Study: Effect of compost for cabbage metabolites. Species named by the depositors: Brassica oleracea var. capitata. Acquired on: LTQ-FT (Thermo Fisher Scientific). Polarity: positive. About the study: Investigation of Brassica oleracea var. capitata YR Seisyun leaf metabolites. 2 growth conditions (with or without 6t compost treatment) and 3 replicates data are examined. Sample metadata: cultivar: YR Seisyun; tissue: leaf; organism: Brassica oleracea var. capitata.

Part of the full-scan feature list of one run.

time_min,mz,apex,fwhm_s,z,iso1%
6.53,846.308,9.2e4,6,-,-
6.53,264.069,6.2e4,14,-,-
6.53,606.187,6.1e4,9,-,-
6.53,1188.424,5.7e4,7,-,-
6.56,677.179,7.3e4,7,-,-
6.56,425.140,6.1e4,7,-,-
6.59,644.143,6.3e4,10,-,-
6.59,623.214,6.2e4,10,-,-
6.64,361.153,4.9e4,17,-,-
6.67,522.202,1.2e5,9,1,20
6.67,380.032,8.6e4,39,-,-
6.67,543.132,7.8e4,9,1,17
6.74,609.280,3.8e5,22,-,-
6.74,263.016,1.3e5,14,-,-
6.76,381.080,9.4e4,10,-,-
6.76,377.041,5.1e4,24,-,-
6.79,242.087,1.3e5,14,-,-
6.79,1118.721,5.6e4,15,1,57
6.87,344.083,5.8e5,5,-,-
6.87,441.066,5.0e5,5,-,-
6.87,461.995,1.6e5,8,-,-
6.87,424.035,1.4e5,10,-,-
6.87,664.116,8.1e4,8,-,-
6.87,443.063,7.0e4,8,-,-
6.90,541.118,1.3e6,6,-,-
6.90,731.123,4.6e5,6,-,-
6.90,342.139,1.2e5,8,-,-
6.90,379.038,4.9e4,35,-,-
6.95,249.127,4.6e5,6,-,-
6.95,308.089,2.4e5,10,-,-
6.95,249.125,1.1e5,6,-,-
6.95,159.112,9.2e4,12,-,-
6.95,1495.759,6.8e4,15,-,-
6.95,366.284,6.8e4,6,-,-
6.95,249.122,5.7e4,6,-,-
7.04,377.041,5.1e4,7,1,39
7.17,376.029,5.1e4,46,-,-
7.29,235.179,5.1e4,101,-,-
7.41,235.180,1.7e5,66,-,-
7.44,360.150,5.5e4,49,-,-
7.50,377.041,5.5e4,297,-,-
7.57,1118.720,8.1e4,294,-,-
8.00,210.061,6.3e4,14,-,-
8.27,210.061,9.6e4,22,-,-
8.30,235.180,1.4e5,30,-,-
8.38,210.061,6.6e4,9,-,-
8.96,308.091,6.5e4,27,1,15
9.39,235.180,1.4e5,47,-,-
9.79,1119.724,5.9e4,289,1,39
10.01,308.088,4.9e5,5,1,17
10.01,308.085,3.8e5,5,-,-
10.01,308.096,7.8e4,5,-,-
10.03,308.091,1.9e6,5,1,4
10.06,377.068,1.2e5,6,-,-
10.23,210.061,2.0e5,17,1,6
10.23,402.087,1.0e5,14,1,12
10.23,437.972,7.5e4,14,-,-
10.23,438.980,5.3e4,12,-,-
10.38,235.180,1.4e5,56,1,19
10.78,332.134,5.0e4,12,-,-
10.84,259.092,1.1e5,12,1,16
10.84,171.076,6.3e4,14,-,-
11.24,307.083,7.7e4,19,2,19
11.30,235.180,1.4e5,62,-,-
11.80,173.129,1.5e5,8,1,12
12.05,173.128,6.2e5,11,1,11
12.05,173.126,1.5e5,10,1,14
12.08,173.127,1.3e5,11,1,16
12.08,132.102,9.8e4,9,-,-
12.08,810.398,5.0e4,74,2,81
12.11,173.128,5.8e5,11,1,12
12.11,173.129,8.4e4,14,-,-
12.11,380.300,5.9e4,11,-,-
12.15,263.142,2.3e5,13,-,-
12.15,319.150,6.2e4,18,-,-
12.18,282.137,6.0e4,8,-,-
12.18,263.140,5.9e4,14,-,-
12.21,313.121,7.1e4,7,-,-
12.24,235.180,1.6e5,85,-,-
12.24,223.108,8.5e4,7,-,-
12.24,282.137,6.0e4,7,-,-
12.50,609.256,7.1e4,422,-,-
12.53,173.128,3.1e5,14,1,10
12.53,173.127,6.4e4,12,-,-
13.15,469.353,5.5e4,95,1,49
13.75,325.139,1.8e5,9,1,13
13.78,235.180,1.8e5,57,-,-
13.93,235.180,1.7e5,9,-,-
14.18,328.088,1.5e5,11,-,-
14.18,310.077,9.5e4,11,1,16
14.18,442.098,8.4e4,11,1,15
14.50,235.180,1.9e5,42,1,22
14.50,506.186,1.2e5,13,1,23
14.53,379.038,5.1e4,129,-,-
14.58,482.089,5.5e4,13,-,-
14.61,166.086,2.5e5,6,1,7
14.64,166.084,1.0e5,9,1,16
14.64,630.141,9.8e4,14,1,23
14.67,207.113,8.7e5,11,1,14
14.67,166.086,5.6e5,7,1,3
14.67,166.086,4.6e5,9,1,4
14.67,207.110,1.6e5,9,1,7
14.67,609.270,5.5e4,422,-,-
14.67,795.220,5.1e4,7,-,-
14.70,207.112,1.5e5,11,1,8
14.70,166.087,7.3e4,7,-,-
14.70,1266.772,5.0e4,11,1,67
14.73,377.041,6.4e4,159,-,-
14.81,471.103,1.2e5,10,-,-
14.84,482.089,1.6e5,10,1,17
14.84,385.106,1.0e5,10,1,17
14.84,377.041,6.1e4,30,-,-
14.87,235.180,1.9e5,14,-,-
15.11,220.118,6.1e4,7,-,-
15.14,235.180,2.1e5,16,1,22
15.23,354.078,2.3e5,10,-,-
15.23,811.417,8.2e4,407,-,-
15.58,1118.721,1.3e5,235,-,-
15.73,810.414,2.0e5,410,-,-
15.76,469.353,4.9e4,56,-,-
15.79,1119.724,9.0e4,144,-,-
15.92,235.181,2.1e5,9,-,-
15.97,256.175,5.7e4,7,-,-
16.10,392.148,6.5e4,13,-,-
16.13,342.104,5.0e4,13,-,-
16.16,378.031,6.6e4,612,-,-
16.37,810.916,1.7e5,407,-,-
16.48,448.193,1.2e5,7,1,27
16.57,235.180,2.4e5,107,1,21
16.60,355.102,9.2e5,11,1,20
16.60,378.035,3.6e5,312,1,17
16.60,355.099,1.6e5,13,1,18
16.60,726.224,1.4e5,10,1,29
16.60,355.094,1.3e5,11,1,17
16.60,372.128,7.6e4,13,-,-
16.63,377.041,6.8e4,102,-,-
16.83,469.353,5.0e4,22,-,-
16.92,610.283,1.4e5,606,1,24
16.92,1123.677,5.4e4,27,1,63
17.07,205.097,4.1e5,8,1,7
17.07,205.095,1.1e5,5,-,-
17.07,205.094,7.4e4,12,-,-
17.10,205.097,4.4e5,10,1,7
17.10,857.248,2.6e5,8,1,32
17.10,670.184,2.3e5,10,1,27
17.10,246.124,2.1e5,10,-,-
17.15,653.158,7.9e5,10,1,28
17.15,1021.263,1.1e5,8,1,47
17.15,653.130,1.0e5,10,1,24
17.15,1118.246,8.6e4,8,1,46
17.15,1101.219,7.3e4,8,-,-
17.18,369.115,9.5e4,12,-,-
17.21,369.111,1.1e6,12,1,19
17.21,466.095,1.0e6,16,1,17
17.21,817.173,6.6e5,10,1,34
17.21,1101.696,2.7e5,16,1,69
17.21,449.068,2.4e5,10,1,13
17.21,914.156,2.3e5,12,1,36
17.21,369.108,1.9e5,16,-,-
17.21,369.102,1.7e5,12,1,17
17.21,834.200,1.4e5,12,1,40
17.21,817.130,9.4e4,12,1,32
17.21,897.130,9.0e4,10,1,35
17.21,817.155,8.5e4,12,1,42
17.21,1265.234,6.2e4,8,1,50
17.24,931.183,1.5e5,14,1,31
17.24,466.080,9.1e4,16,-,-
17.24,1057.342,5.4e4,19,1,47
17.27,483.121,2.8e5,21,1,18
17.27,466.088,8.6e4,19,-,-
17.34,235.180,2.5e5,9,1,21
17.56,566.207,2.0e5,11,1,22
17.67,235.180,2.6e5,23,-,-
17.67,319.151,6.9e4,8,-,-
17.70,434.201,5.7e4,8,-,-
17.73,399.164,5.2e4,8,-,-
17.80,236.184,5.8e4,9,-,-
18.12,236.184,5.8e4,39,-,-
18.19,404.155,5.2e4,7,-,-
18.22,386.050,2.2e5,7,1,10
18.28,340.110,5.9e4,12,-,-
18.33,339.107,3.1e5,10,1,21
18.33,355.101,6.9e4,8,1,22
18.36,339.104,6.5e4,12,-,-
18.47,318.156,5.6e5,9,1,23
18.47,318.153,1.1e5,9,1,19
18.47,318.149,1.1e5,9,1,24
18.54,235.180,2.8e5,46,1,22
18.61,700.281,2.2e5,11,1,35
18.71,496.105,5.2e5,11,1,20
18.71,399.122,5.1e5,11,1,19
18.71,513.131,9.0e4,14,1,21
18.71,877.194,8.8e4,9,1,40
18.71,479.078,8.4e4,8,-,-
18.71,399.118,8.3e4,10,1,11
18.71,399.111,6.7e4,11,-,-
18.71,974.177,5.9e4,9,1,28
18.87,470.104,5.4e4,8,-,-
18.91,380.032,1.2e5,104,1,16
18.94,369.118,9.2e4,11,-,-
